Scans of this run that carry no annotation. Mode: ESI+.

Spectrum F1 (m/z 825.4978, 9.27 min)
strong (>30%): 825.4960
medium (5-30%): 184.0736
weak (<5%): 104.1082 146.9790 151.1164 185.0834 237.1082 259.9501 438.3092 483.2581 511.2877 539.3205 565.3269 580.3605 623.5139 624.5041 630.4768 645.4843 646.4907 661.9304 739.4225 769.4789 786.5263 820.5070 822.6623 823.0354 823.4868 823.5836

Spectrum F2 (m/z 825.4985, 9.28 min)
strong (>30%): 825.4984
medium (5-30%): 184.0732 645.4883
weak (<5%): 91.0546 124.9981 146.9837 385.2608 399.7700 511.2847 512.2871 521.2996 525.2924 539.3110 554.3590 565.3508 579.3585 587.3979 623.5085 646.4853 769.4747 770.4931 793.7889 821.4413 821.6320 822.0047 822.6300 823.4771 823.6200

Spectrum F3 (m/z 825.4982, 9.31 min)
strong (>30%): 184.0750 825.4967
medium (5-30%): 86.0950 146.9820 623.5139 645.4846 646.4865 823.4751
weak (<5%): 79.0553 81.0734 124.9946 185.0764 401.7617 429.2923 437.3153 511.2817 511.3219 539.3079 551.3189 569.3937 624.5104 647.4765 769.4918 770.4731 822.0153 822.6133 823.5153 823.6390

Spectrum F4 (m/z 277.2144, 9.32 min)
strong (>30%): 81.0712 97.1008 107.0855 109.0654 135.0859 137.1291 156.8900 173.1378 176.0627 189.1077 226.0193 235.0170 271.1424 273.1421 275.2634

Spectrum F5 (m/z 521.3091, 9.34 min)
strong (>30%): 521.3102
weak (<5%): 83.0840 97.0651 121.1055 135.1170 147.1110 149.0934 184.0783 203.1309 278.0302 279.2366 305.2646 339.2266 347.2924 387.2816 387.3291 391.7614 397.7545 417.3046 467.3917 483.3902 485.3911 501.4214 503.4161 505.3156 518.3911 519.3588 519.4051

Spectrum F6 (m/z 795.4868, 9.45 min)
strong (>30%): 184.0733 795.4867
weak (<5%): 97.1009 101.0598 125.0005 133.0853 185.0762 339.2234 367.1936 368.2078 453.2444 457.7094 479.3634 539.3250 607.3731 651.5497 652.5370 709.4183 756.4919 773.4999 782.5801 791.5867 792.5859 793.4727 793.5416

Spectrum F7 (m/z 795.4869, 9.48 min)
strong (>30%): 795.4858
medium (5-30%): 184.0738
weak (<5%): 124.9990 166.0638 171.1004 185.0769 539.3293 651.5364 652.5434 709.4186

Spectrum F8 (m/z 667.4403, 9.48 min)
strong (>30%): 667.4391
weak (<5%): 93.0642 104.0147 104.1080 124.9997 125.1312 155.1048 167.9415 184.0731 186.0706 209.0780 245.0872 343.1946 355.0829 368.2133 383.9625 411.1177 414.0706 455.2759 519.9951 523.3672 525.2909 534.4173 587.1002 596.4156 599.2128 628.5267 664.4509

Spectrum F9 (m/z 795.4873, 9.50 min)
strong (>30%): 795.4883
medium (5-30%): 184.0722
weak (<5%): 257.1739 422.7630 481.2734 507.2947 521.3103 539.3210 554.3347 651.5375 652.5266 653.5389 709.4142 710.4149 783.5610 792.5412 793.4780

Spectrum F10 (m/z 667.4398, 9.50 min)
strong (>30%): 667.4379
medium (5-30%): 184.0726
weak (<5%): 139.0077 140.0655 211.1311 249.1093 265.0584 297.1678 305.2344 306.2264 312.1317 320.2228 333.1344 351.0421 389.1818 393.0121 401.2786 437.2170 481.7800 489.3784 493.3591 495.2227 545.3266 575.3513 615.4562 625.3373 661.1238 664.4539

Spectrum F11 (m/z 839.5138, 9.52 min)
strong (>30%): 839.5137
medium (5-30%): 184.0742
weak (<5%): 86.0968 124.9989 171.1049 184.0078 185.0794 229.1465 281.1581 315.2193 401.7266 411.1901 491.3758 525.2987 527.3184 554.3304 577.5361 775.3326 781.4739 782.5660 806.5403 835.5871 835.9745 836.0335 836.5048 836.6183 837.4916 837.6166

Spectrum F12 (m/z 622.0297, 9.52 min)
strong (>30%): 622.0275
medium (5-30%): 184.0745 227.9235 228.9121 289.9444 540.0078
weak (<5%): 147.0016 187.9643 195.0713 204.9797 212.9131 245.9399 246.9203 252.9291 263.1982 267.2027 269.9404 287.9439 291.9355 312.9379 331.9468 332.9301 343.1166 352.9444 393.9645 406.7368 456.0071 541.0033

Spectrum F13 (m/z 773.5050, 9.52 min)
strong (>30%): 184.0735
medium (5-30%): 125.0003 171.1003 185.0755 257.1753 427.2661 499.3281 755.4941 756.5001 770.5630 770.6049 771.6069
weak (<5%): 86.0969 125.0958 221.1503 229.1438 239.1653 240.1684 243.1607 315.2168 343.2490 413.2548 429.9500 513.3383 669.4313 699.4574 773.5009

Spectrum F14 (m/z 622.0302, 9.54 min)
strong (>30%): 622.0294
medium (5-30%): 393.9680 540.0004
weak (<5%): 114.0625 125.9929 148.9653 184.0710 186.9688 225.9302 227.9245 254.9353 287.9430 289.9348 296.1626 311.9474 413.9795 414.9610 433.8079 455.9824 476.0000 477.9840 495.2918 557.2371 558.0002 577.3772 581.4256 618.5306 619.5522

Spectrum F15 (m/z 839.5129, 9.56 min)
strong (>30%): 839.5140
medium (5-30%): 184.0730 525.3055
weak (<5%): 86.0975 124.9997 146.9813 185.0770 229.1442 257.1830 287.1983 297.1716 349.2051 526.2996 527.3246 553.3354 554.3396 565.3358 566.3373 593.3648 594.3643 661.5156 781.4702 835.6566 836.0452 836.6152 836.6903 837.5328 837.6200

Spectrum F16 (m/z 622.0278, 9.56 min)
strong (>30%): 622.0262
medium (5-30%): 269.9341 413.9781 477.9893 540.0040 558.0206 619.4045
weak (<5%): 173.0764 185.1497 212.9165 225.9352 227.9305 232.9208 243.9442 267.9399 322.2434 331.9491 349.1899 393.2416 393.9618 395.2475 440.9008 455.9812 467.2661 476.0022 479.7077 620.3322 620.4462

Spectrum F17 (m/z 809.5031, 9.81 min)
strong (>30%): 184.0740 809.5019
medium (5-30%): 124.9999 185.0768 805.5558 806.5679 807.5748
weak (<5%): 86.0963 146.9816

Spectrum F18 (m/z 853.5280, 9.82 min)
strong (>30%): 807.9996 853.5316
medium (5-30%): 86.0970 124.9994 184.0745 850.0429 851.5156
weak (<5%): 113.0942 163.0124 227.9231 245.9368 267.9311 284.1970 297.9386 333.1287 392.9048 504.3399 511.3588 539.2999 540.3337 636.9664 645.9553 675.9801 676.0366 782.6031 804.5510 809.0027 851.5699

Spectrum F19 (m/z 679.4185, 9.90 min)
strong (>30%): 679.4189
medium (5-30%): 184.0735
weak (<5%): 83.0504 110.0702 139.0739 139.8851 140.0670 175.0843 185.0678 189.0145 208.9641 249.0016 305.1688 329.1526 335.2190 378.1820 379.2626 415.1639 490.2645 510.3828 537.3408 573.4672 575.3453 591.8647 651.1401 677.4131 677.4847 677.8337

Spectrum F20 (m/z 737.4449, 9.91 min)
strong (>30%): 184.0736 737.4454
medium (5-30%): 185.0774 734.5748 735.5692
weak (<5%): 86.0965 98.9837 124.0130 125.0016 143.0858 184.0050 313.9983 361.2799 362.2737 442.2887 517.2094 650.4042 679.3963 731.8801 734.6693 735.4954

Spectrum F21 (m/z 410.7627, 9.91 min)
strong (>30%): 331.2090 343.1962 344.1996 361.2054 362.2095 410.7628
medium (5-30%): 81.0718 86.0952 151.0464 151.0719 163.0191 174.9900 180.9495 182.0313 184.0748 198.9650 201.0059 205.1569 227.1778 324.7025 339.1899 342.1082 345.2020 350.2261 363.0175 375.3300 393.1823 399.2584

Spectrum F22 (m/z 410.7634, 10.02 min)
strong (>30%): 343.1962 344.2025
medium (5-30%): 77.0064 86.0984 116.0630 125.0007 132.0817 135.0142 169.0469 170.0998 178.9836 184.0768 185.0115 229.0738 234.0536 242.0304 283.1196 283.2634 295.1657 295.2671 331.2164 337.1732 351.2296 357.1952 361.2036 389.8597 393.3365 410.7596

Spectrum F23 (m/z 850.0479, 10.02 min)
strong (>30%): 184.0740 808.0032 850.0530
medium (5-30%): 125.0023 130.9840 146.9856 175.9878 215.9700 224.0186 226.9141 227.9245 267.1738 275.9720 285.2321 341.3289 504.3533 564.9732 600.5226 637.2712 671.4722 675.9712 804.5521 807.7934 807.9154 808.9975 814.5490 820.5493 840.5350

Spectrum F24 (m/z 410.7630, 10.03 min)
strong (>30%): 343.1956 344.1982 361.2058
medium (5-30%): 87.1016 95.0861 147.0473 148.9918 163.0137 181.0229 184.0733 185.0361 198.9758 202.0514 203.0013 221.1357 227.0922 253.0770 254.2496 295.1563 314.2194 328.7299 331.2248 337.2030 339.2115 345.2021 362.2109 375.3029
weak (<5%): 127.1148

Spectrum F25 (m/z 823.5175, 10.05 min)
strong (>30%): 823.5179
medium (5-30%): 184.0742
weak (<5%): 81.0672 124.9987 126.1029 146.9786 171.1005 185.0765 223.1009 286.1153 305.9716 367.1752 469.3439 550.3390 551.3511 623.5016 645.4883 776.9593 804.5333 805.5453 819.6079 820.5153 820.5892 820.9124 821.4868 821.5820 821.6332 822.0099

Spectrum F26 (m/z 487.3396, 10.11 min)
strong (>30%): 487.3425
medium (5-30%): 117.0720 205.0860 219.1414 227.1221 229.1554 233.1114 237.1494 239.1640 245.1500 246.1567 247.1711 248.1679 261.1461 263.1614 264.1632 265.1815 273.1829 274.1850 291.1911 321.2464 443.3576 469.3613 473.2632 485.2184 485.3563
weak (<5%): 267.1277 401.1652

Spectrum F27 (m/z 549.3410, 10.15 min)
strong (>30%): 549.3406
medium (5-30%): 119.0896 179.1430 367.1993 478.3342 530.4259
weak (<5%): 134.1036 163.0119 171.1411 203.1270 225.0403 234.0331 321.2497 361.1661 419.7493 425.2538 487.2687 490.3987 505.2634 513.3372 528.0049 529.4203 531.4391 535.4435 536.9998 538.0012 546.4978 547.3810

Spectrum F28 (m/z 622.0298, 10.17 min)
strong (>30%): 622.0315
medium (5-30%): 184.0783 227.9306 343.1959 393.9725 540.0079 619.4818
weak (<5%): 245.9330 246.1994 246.9229 247.9322 267.9419 281.9700 289.9501 290.9276 291.9820 306.0040 311.9488 331.9575 384.2654 391.9790 397.7519 409.2710 477.9900 479.3232 558.0142 583.3869 620.3960

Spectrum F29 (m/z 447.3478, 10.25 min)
strong (>30%): 447.3494
medium (5-30%): 83.0845 105.0698 119.0858 121.1021 133.1009 135.1172 145.1015 159.0770 159.1192 161.0941 199.1435 239.1823 315.2678 387.3347 394.3219 403.3623 411.3291 413.3438 429.3363
weak (<5%): 137.0969 149.1319 187.1457 191.1094 229.1577 412.3292 430.3139 445.3532

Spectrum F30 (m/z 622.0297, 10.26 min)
strong (>30%): 622.0303
medium (5-30%): 184.0753 225.9296 248.9157 331.9532 333.9580 455.9915 477.9954 540.0106 583.3920
weak (<5%): 83.0485 149.1310 177.2054 186.9721 227.1165 228.9171 241.9485 309.9498 351.9518 393.9846 429.3483 450.9162 475.9963 478.3288 527.3079 558.0275 585.4523 620.5044

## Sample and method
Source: Homo sapiens
Mass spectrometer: maXis 4G
Study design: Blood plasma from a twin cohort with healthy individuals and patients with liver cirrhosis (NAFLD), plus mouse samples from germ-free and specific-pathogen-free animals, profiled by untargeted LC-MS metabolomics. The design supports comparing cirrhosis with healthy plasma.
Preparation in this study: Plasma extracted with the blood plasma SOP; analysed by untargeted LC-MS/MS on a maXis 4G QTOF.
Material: blood plasma
Clinical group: liver cirrhosis
Study: Nobel twin study blood plasma
